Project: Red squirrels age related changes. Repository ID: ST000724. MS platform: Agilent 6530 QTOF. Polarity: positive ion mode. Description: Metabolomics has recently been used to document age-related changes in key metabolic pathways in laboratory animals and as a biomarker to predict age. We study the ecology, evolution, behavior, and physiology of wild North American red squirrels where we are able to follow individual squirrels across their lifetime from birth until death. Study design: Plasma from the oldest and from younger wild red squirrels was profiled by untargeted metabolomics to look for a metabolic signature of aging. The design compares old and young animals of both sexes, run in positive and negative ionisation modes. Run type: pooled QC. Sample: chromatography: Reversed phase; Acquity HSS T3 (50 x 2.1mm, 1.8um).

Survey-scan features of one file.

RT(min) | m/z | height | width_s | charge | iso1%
0.50 | 110.009 | 5.8e5 | 3 | 1 | 15
0.51 | 151.035 | 2.5e5 | 3 | 1 | 18
0.51 | 125.986 | 1.2e5 | 3 | 1 | 4
0.51 | 84.960 | 3.7e4 | 3 | 1 | 2
0.51 | 223.989 | 2.3e4 | 3 | - | -
0.52 | 147.113 | 4.0e4 | 3 | 1 | 7
0.52 | 133.097 | 2.2e4 | 3 | - | -
0.52 | 146.165 | 1.7e4 | 5 | - | -
0.54 | 272.945 | 2.1e4 | 3 | 1 | 16
0.55 | 408.921 | 1.6e4 | 2 | 1 | 19
0.55 | 90.977 | 1.8e5 | 3 | 1 | 1
0.55 | 430.915 | 1.2e5 | 3 | - | -
0.55 | 362.928 | 9.2e4 | 3 | 1 | 6
0.55 | 498.902 | 6.5e4 | 3 | 1 | 8
0.55 | 702.865 | 6.0e4 | 2 | - | -
0.55 | 566.890 | 5.8e4 | 2 | 1 | 10
0.55 | 770.852 | 5.6e4 | 2 | - | -
0.55 | 838.839 | 5.0e4 | 2 | - | -
0.55 | 634.878 | 4.7e4 | 2 | - | -
0.55 | 906.826 | 3.1e4 | 2 | - | -
0.55 | 294.940 | 2.8e4 | 3 | - | -
0.56 | 226.952 | 5.0e5 | 3 | 1 | 3
0.56 | 158.964 | 1.4e5 | 3 | 1 | 2
0.56 | 242.926 | 4.2e4 | 3 | - | -
0.57 | 420.886 | 2.8e4 | 3 | - | -
0.57 | 352.898 | 2.4e4 | 2 | - | -
0.58 | 216.923 | 1.2e5 | 2 | - | -
0.58 | 218.921 | 3.9e4 | 2 | - | -
0.60 | 206.894 | 3.1e4 | 3 | - | -
0.60 | 208.891 | 2.0e4 | 3 | - | -
0.60 | 280.092 | 8.2e4 | 2 | - | -
0.64 | 118.066 | 4.5e5 | 3 | 1 | 6
0.64 | 151.122 | 2.7e5 | 2 | 1 | 7
0.64 | 140.047 | 1.0e5 | 2 | - | -
0.64 | 76.058 | 6.8e4 | 2 | 1 | 3
0.64 | 198.063 | 3.6e4 | 2 | - | -
0.65 | 61.023 | 4.5e5 | 3 | 1 | 1
0.65 | 257.125 | 3.2e5 | 2 | - | -
0.65 | 193.132 | 2.9e5 | 2 | 1 | 10
0.65 | 121.051 | 4.1e4 | 3 | - | -
0.65 | 136.026 | 2.0e4 | 3 | - | -
0.65 | 223.069 | 2.0e4 | 3 | 1 | 12
0.65 | 249.133 | 3.0e4 | 3 | - | -
0.66 | 132.055 | 2.4e5 | 2 | 1 | 6
0.66 | 178.982 | 3.7e4 | 3 | - | -
0.66 | 154.036 | 3.5e4 | 3 | - | -
0.68 | 138.033 | 3.5e4 | 2 | - | -
0.71 | 190.986 | 1.5e4 | 3 | - | -
0.72 | 137.027 | 3.7e4 | 3 | - | -
0.73 | 159.010 | 3.1e4 | 4 | - | -
0.74 | 162.110 | 3.3e4 | 6 | 1 | 8
0.75 | 215.013 | 3.2e5 | 4 | 1 | 7
0.75 | 236.995 | 6.7e4 | 4 | 1 | 7
0.75 | 429.022 | 2.3e4 | 3 | 1 | 15
0.75 | 451.005 | 2.1e4 | 3 | 1 | 14
0.75 | 147.074 | 2.0e4 | 9 | - | -
0.75 | 249.153 | 1.8e4 | 3 | - | -
0.75 | 129.016 | 1.5e4 | 4 | - | -
0.85 | 148.096 | 2.8e4 | 15 | 1 | 9
0.85 | 286.122 | 1.5e4 | 4 | 1 | 16
0.86 | 135.004 | 1.7e4 | 8 | 1 | 5
0.89 | 118.086 | 6.8e5 | 6 | 1 | 6
0.89 | 72.081 | 5.2e5 | 5 | 1 | 4
0.92 | 130.050 | 9.2e4 | 4 | - | -
0.93 | 204.123 | 7.6e4 | 4 | 1 | 11
0.93 | 295.066 | 1.5e4 | 12 | 1 | 18
0.95 | 130.086 | 5.1e5 | 5 | 1 | 6
0.95 | 84.081 | 4.1e4 | 5 | 1 | 8
0.96 | 152.059 | 2.7e4 | 2 | - | -
0.97 | 204.063 | 1.5e4 | 5 | - | -
0.99 | 160.097 | 2.7e4 | 5 | 1 | 10
1.00 | 150.058 | 5.2e5 | 5 | 1 | 6
1.00 | 133.032 | 8.0e4 | 5 | 1 | 7
1.00 | 104.053 | 4.8e4 | 5 | 1 | 6
1.02 | 291.228 | 3.6e4 | 6 | 1 | 18
1.02 | 169.036 | 1.8e4 | 6 | - | -
1.04 | 215.017 | 1.6e5 | 5 | 1 | 7
1.05 | 146.118 | 9.0e5 | 7 | 1 | 8
1.05 | 129.018 | 2.9e4 | 5 | - | -
1.06 | 318.120 | 2.7e4 | 10 | 1 | 19
1.10 | 123.055 | 1.8e4 | 7 | - | -
1.10 | 137.046 | 3.2e5 | 11 | 1 | 7
1.11 | 159.028 | 4.1e4 | 7 | 1 | 8
1.12 | 295.068 | 2.2e4 | 5 | 1 | 13
1.20 | 139.051 | 1.6e4 | 8 | - | -
1.22 | 130.052 | 6.9e4 | 6 | 1 | 7
1.24 | 129.053 | 8.2e4 | 12 | - | -
1.29 | 153.041 | 5.5e4 | 7 | 1 | 17
1.30 | 160.098 | 1.6e4 | 15 | 1 | 12
1.34 | 182.081 | 1.0e6 | 6 | 1 | 10
1.34 | 165.054 | 1.7e5 | 5 | 1 | 10
1.34 | 136.075 | 7.8e4 | 6 | - | -
1.34 | 204.063 | 1.9e4 | 7 | 1 | 14
1.40 | 307.080 | 2.1e4 | 3 | 2 | 24
1.54 | 132.102 | 2.9e6 | 13 | 1 | 7
1.54 | 86.097 | 1.3e6 | 16 | 1 | 5
1.54 | 291.070 | 4.6e4 | 27 | 1 | 14
1.54 | 154.084 | 2.7e4 | 12 | - | -
1.55 | 559.151 | 6.6e4 | 22 | 1 | 26
1.63 | 134.107 | 2.0e4 | 12 | - | -
